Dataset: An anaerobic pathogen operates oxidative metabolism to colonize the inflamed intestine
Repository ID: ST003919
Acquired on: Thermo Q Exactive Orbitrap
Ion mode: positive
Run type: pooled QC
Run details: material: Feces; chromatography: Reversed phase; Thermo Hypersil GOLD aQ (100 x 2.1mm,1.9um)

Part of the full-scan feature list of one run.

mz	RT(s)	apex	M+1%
489.232	596	7.2e5	23
83.061	596	8.1e5	-
289.165	597	1.7e6	15
311.147	597	1.7e6	16
306.191	597	1.6e6	16
521.806	597	1.3e6	60
334.222	597	7.3e5	17
520.311	597	6.8e5	50
477.305	598	4.2e6	50
118.086	598	2.0e6	-
534.055	598	1.1e6	33
711.403	598	7.1e5	127
533.804	598	9.6e5	84
459.129	599	1.4e6	30
118.086	601	2.2e6	-
83.061	601	9.5e5	-
587.829	601	9.3e5	65
445.233	601	7.5e5	26
118.086	602	2.1e6	-
74.096	604	7.8e5	-
586.313	605	1.4e6	101
74.096	605	7.6e5	-
901.413	606	1.1e6	48
451.210	606	6.8e5	45
895.950	607	6.8e5	93
608.825	609	7.0e5	71
689.373	610	7.0e5	116
118.086	611	2.0e6	-
549.321	611	1.8e6	33
83.061	611	9.5e5	-
74.096	612	7.3e5	-
437.171	614	8.3e5	25
234.149	615	3.3e6	14
118.086	615	2.0e6	-
74.096	615	8.7e5	-
396.171	615	1.4e6	-
519.114	616	1.4e6	31
118.086	616	2.1e6	-
324.217	617	1.0e6	20
609.252	618	7.3e5	33
74.097	620	7.8e5	-
616.819	621	8.7e5	71
118.086	622	2.0e6	-
659.369	623	9.4e5	99
74.096	624	7.6e5	-
763.399	625	1.5e6	52
610.921	625	1.1e6	-
611.121	625	7.5e5	-
83.061	625	1.1e6	-
763.148	625	9.4e5	129
610.720	625	6.9e5	18
118.086	627	2.0e6	-
83.061	628	9.3e5	-
642.277	631	1.5e6	36
118.086	632	2.2e6	-
245.138	632	1.3e6	14
227.128	632	4.8e6	15
262.165	632	2.8e6	12
267.120	632	2.7e6	14
290.196	632	1.9e6	15
642.869	632	1.6e6	66
171.149	632	1.4e6	8
83.061	632	1.0e6	-
209.117	632	6.7e5	12
349.179	633	7.6e5	17
368.044	633	6.8e5	-
351.017	633	5.0e6	19
788.430	635	1.4e6	41
394.719	635	8.0e5	49
271.060	636	2.4e6	16
489.606	636	7.6e5	88
118.086	637	2.0e6	-
611.267	637	1.2e6	32
532.294	638	8.2e5	29
260.149	639	1.5e6	13
288.181	639	7.8e5	18
118.086	639	2.0e6	-
74.096	641	1.2e6	6
987.483	641	6.6e5	103
118.086	641	2.1e6	-
349.179	643	1.6e6	17
255.065	643	8.4e5	16
118.086	643	2.0e6	-
74.096	643	7.8e5	-
83.061	645	1.0e6	-
118.086	647	2.1e6	-
724.373	647	3.1e6	45
724.123	647	2.0e6	115
74.096	647	8.7e5	-
965.161	647	1.9e6	139
740.655	647	9.9e5	53
664.828	648	9.2e5	61
325.151	648	8.8e5	15
443.218	648	8.0e5	24
118.086	649	2.1e6	-
118.086	650	2.1e6	-
651.360	650	1.3e6	36
118.086	651	2.0e6	-
118.086	652	2.1e6	-
695.379	652	7.0e5	40
83.061	655	9.6e5	-
260.149	655	9.7e5	15
83.061	659	9.6e5	-
613.283	660	1.1e6	30
118.086	660	2.1e6	-
319.165	661	1.4e6	19
118.086	661	2.1e6	-
118.086	663	2.5e6	-
83.061	664	1.2e6	-
277.047	665	3.9e6	17
531.105	665	4.5e6	31
218.212	665	9.4e5	14
106.086	665	7.4e5	-
90.526	665	7.1e5	-
300.123	665	1.4e6	19
74.096	665	1.1e6	-
85.085	665	8.7e5	-
549.321	666	1.2e6	31
262.165	667	1.2e6	18
118.086	667	2.4e6	-
441.202	668	2.7e6	27
85.085	669	7.0e5	-
118.086	669	2.2e6	-
616.222	669	1.6e6	33
594.240	669	1.2e6	31
628.293	669	1.1e6	50
606.318	669	7.3e5	43
531.310	669	2.7e6	29
317.150	670	8.2e5	17
711.704	672	2.1e6	124
83.061	672	1.1e6	-
489.307	672	1.0e6	31
85.085	672	7.2e5	-
118.086	672	2.2e6	-
74.096	673	9.0e5	-
216.160	673	6.8e5	15
260.149	674	1.2e6	13
83.061	675	9.7e5	-
349.258	675	1.0e6	19
434.181	676	9.6e5	23
613.283	677	1.2e6	33
83.061	677	1.2e6	-
287.055	678	9.6e5	17
440.249	678	7.2e5	20
118.086	678	2.2e6	-
83.061	678	9.8e5	-
425.580	678	7.1e5	78
612.372	679	3.8e6	66
74.096	679	8.4e5	-
533.326	681	9.3e5	31
442.164	682	3.5e6	20
464.146	682	1.6e6	21
643.293	682	8.4e5	30
990.954	682	1.8e6	111
664.828	682	1.6e6	63
660.972	682	8.4e5	94
83.061	683	1.1e6	-
118.086	683	2.2e6	-
85.085	684	7.3e5	-
90.526	684	6.6e5	-
74.096	684	8.3e5	-
740.430	685	1.3e6	75
83.061	685	1.1e6	-
463.184	686	2.6e6	28
486.260	686	1.1e6	26
903.378	686	9.3e5	56
118.086	686	2.4e6	-
85.085	688	6.5e5	-
74.096	688	9.6e5	-
118.086	689	2.3e6	-
319.165	689	1.2e6	19
307.058	689	7.0e5	22
83.061	690	1.2e6	-
118.086	691	2.2e6	-
475.123	692	8.6e5	28
83.061	694	1.2e6	-
349.258	695	2.3e6	19
618.238	695	2.8e6	-
85.085	695	7.4e5	-
928.435	696	1.7e6	68
944.960	696	1.6e6	92
516.299	696	8.9e5	34
919.420	697	1.6e6	101
650.390	697	1.2e6	90
946.461	697	6.8e5	-
596.256	697	2.9e6	35
927.933	697	1.6e6	-
619.241	697	8.5e5	38
85.085	698	8.6e5	-
462.267	698	8.0e5	31
90.526	698	8.0e5	-
74.096	699	1.0e6	-
480.278	699	2.3e6	31
403.102	700	1.5e6	19
83.061	700	1.4e6	-
825.508	700	9.1e5	45
627.537	701	1.7e6	-
627.738	701	1.3e6	-
627.939	701	1.0e6	-
522.949	701	9.0e5	132
